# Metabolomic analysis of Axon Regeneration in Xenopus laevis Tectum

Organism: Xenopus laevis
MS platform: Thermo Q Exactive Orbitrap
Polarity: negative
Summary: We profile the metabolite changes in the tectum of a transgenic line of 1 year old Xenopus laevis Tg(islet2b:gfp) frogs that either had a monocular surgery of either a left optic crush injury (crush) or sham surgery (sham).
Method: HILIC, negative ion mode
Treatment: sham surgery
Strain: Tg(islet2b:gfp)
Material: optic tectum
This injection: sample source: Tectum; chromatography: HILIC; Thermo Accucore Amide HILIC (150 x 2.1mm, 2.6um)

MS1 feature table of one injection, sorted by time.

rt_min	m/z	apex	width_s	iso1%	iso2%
12.05	117.0183	4.1e3	25	-	-
12.07	134.8639	5.8e4	5	-	-
12.09	144.9909	1.3e4	25	-	-
12.10	68.9945	1.6e4	10	-	-
12.10	294.9825	7.6e3	67	-	-
12.10	298.0967	5.9e3	44	-	-
12.10	339.2002	4.7e3	42	-	-
12.12	126.9349	8.1e3	45	-	-
12.14	134.8642	1.3e5	4	-	-
12.14	127.0003	1.3e4	7	-	-
12.14	250.1118	7.6e3	62	-	-
12.14	222.0802	6.3e3	47	-	-
12.14	203.7987	5.9e3	26	-	-
12.14	260.1408	5.3e3	44	19	-
12.14	137.0081	4.0e3	5	-	-
12.14	345.1837	3.8e3	32	-	-
12.16	214.1347	3.6e4	44	17	-
12.16	186.1031	2.9e4	13	16	-
12.16	196.8109	1.4e4	13	-	-
12.16	144.9909	1.3e4	7	-	-
12.16	391.1894	7.0e3	32	34	-
12.16	311.1690	6.6e3	42	-	-
12.16	135.0749	6.0e3	7	-	-
12.16	156.0559	4.9e3	14	-	-
12.17	84.9500	1.3e5	6	-	-
12.17	164.8355	1.0e5	5	-	-
12.17	235.0836	9.5e4	46	11	-
12.17	210.0615	7.6e4	51	-	-
12.17	92.0058	6.8e4	8	-	-
12.17	193.8151	3.6e4	9	-	-
12.17	219.8552	3.3e4	8	-	-
12.17	107.9927	3.1e4	9	-	-
12.17	128.9586	3.1e4	4	-	-
12.17	119.0340	3.0e4	5	-	-
12.17	102.9557	2.9e4	5	-	-
12.17	221.8523	2.9e4	9	-	-
12.17	200.1189	2.8e4	37	-	-
12.17	94.9894	2.7e4	5	-	-
12.17	421.2272	1.6e4	46	-	-
12.17	189.8576	1.5e4	7	-	-
12.17	173.0844	1.4e4	31	12	-
12.17	138.8592	1.4e4	7	-	-
12.17	89.0232	1.3e4	5	-	-
12.17	166.8325	1.2e4	12	-	-
12.17	221.8003	1.1e4	7	-	-
12.17	223.8493	1.0e4	8	-	-
12.17	135.9701	9.4e3	12	-	-
12.17	96.9864	8.7e3	5	-	-
12.17	325.1846	7.8e3	53	25	-
12.17	140.9119	7.6e3	9	-	-
12.17	119.9460	7.6e3	7	-	-
12.17	130.9557	7.2e3	4	-	-
12.17	209.8335	7.1e3	9	-	-
12.17	157.8717	6.4e3	18	-	-
12.17	129.9748	6.0e3	8	-	-
12.17	98.9479	5.6e3	6	-	-
12.17	88.0028	5.5e3	15	-	-
12.17	75.0075	4.4e3	13	-	-
12.17	157.8703	4.4e3	13	-	-
12.17	134.8629	4.4e3	6	-	-
12.17	211.9732	4.3e3	7	-	-
12.17	196.9466	4.3e3	6	-	-
12.17	270.0655	4.1e3	40	-	-
12.17	284.0811	4.1e3	43	-	-
12.21	187.8606	2.3e4	6	-	-
12.21	223.7985	1.6e4	10	-	-
12.21	167.9311	7.1e3	5	-	-
12.23	134.8651	1.0e5	6	-	-
12.23	136.8622	9.7e4	7	-	-
12.23	201.8017	7.8e4	45	3	-
12.23	257.8194	4.2e4	7	-	-
12.23	255.8223	4.0e4	7	-	-
12.23	136.8610	3.2e4	6	-	-
12.23	186.1031	2.7e4	4	-	-
12.23	209.0677	2.6e4	69	-	-
12.23	158.8460	2.4e4	7	-	-
12.23	180.9725	2.3e4	7	-	-
12.23	205.8394	1.9e4	9	-	-
12.23	207.8365	1.8e4	9	-	-
12.23	148.0065	1.6e4	28	-	-
12.23	248.9606	1.3e4	3	-	-
12.23	188.8971	1.2e4	8	-	-
12.23	211.0648	9.6e3	51	-	-
12.23	172.0913	9.0e3	24	-	-
12.23	225.7958	9.0e3	9	-	-
12.23	190.8941	8.4e3	8	-	-
12.23	123.9011	7.7e3	8	-	-
12.23	166.9149	7.4e3	13	-	-
12.23	177.8442	7.2e3	9	-	-
12.23	232.1091	7.1e3	41	-	-
12.23	179.8413	5.2e3	8	-	-
12.23	168.9119	4.6e3	18	-	-
12.23	169.8329	4.6e3	32	-	-
12.23	316.9482	4.4e3	15	-	-
12.23	240.0048	4.3e3	6	-	-
12.23	498.2803	3.9e3	22	34	-
12.24	162.9816	4.7e4	19	-	-
12.24	68.9945	1.9e4	9	-	-
12.28	134.8937	5.0e3	17	-	-
12.30	134.8639	3.4e4	4	-	-
